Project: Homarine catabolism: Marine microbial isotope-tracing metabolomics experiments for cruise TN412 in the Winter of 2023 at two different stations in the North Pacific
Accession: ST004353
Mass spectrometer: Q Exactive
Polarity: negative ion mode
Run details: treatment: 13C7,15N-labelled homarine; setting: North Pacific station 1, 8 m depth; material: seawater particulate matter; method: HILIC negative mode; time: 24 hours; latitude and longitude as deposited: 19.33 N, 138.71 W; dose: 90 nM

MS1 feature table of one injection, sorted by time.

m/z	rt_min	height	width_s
81.952	15.45	1.2e5	7
171.910	15.51	9.9e4	8
61.017	15.53	1.3e5	4
412.844	15.55	9.5e4	14
85.028	15.55	6.0e4	29
214.081	15.56	1.8e5	68
314.865	15.56	8.5e4	18
83.024	15.59	1.9e5	8
109.040	15.59	1.7e5	6
218.905	15.59	1.4e5	29
107.035	15.59	1.3e5	7
117.091	15.59	7.4e4	12
338.854	15.59	4.4e4	10
316.873	15.63	4.1e4	14
154.965	15.64	1.3e5	8
450.792	15.64	9.8e4	22
103.998	15.64	8.9e4	88
409.001	15.64	4.0e4	9
134.894	15.66	1.6e5	100
61.004	15.66	9.2e4	9
74.024	15.66	6.5e4	10
406.016	15.66	4.5e4	11
120.971	15.66	3.9e4	9
456.809	15.69	1.1e5	28
434.827	15.69	9.9e4	14
179.882	15.69	7.1e4	21
436.803	15.69	6.1e4	20
173.009	15.72	4.9e4	6
211.278	15.72	3.2e4	18
184.976	15.74	4.4e4	13
226.984	15.74	3.4e4	32
189.040	15.75	3.3e4	5
214.082	15.77	1.3e5	15
136.891	15.77	4.7e4	42
232.874	15.79	9.6e4	37
283.638	15.79	4.2e4	491
143.071	15.79	3.3e4	15
338.835	15.80	3.1e4	18
61.004	15.82	9.2e4	16
61.017	15.82	7.9e4	9
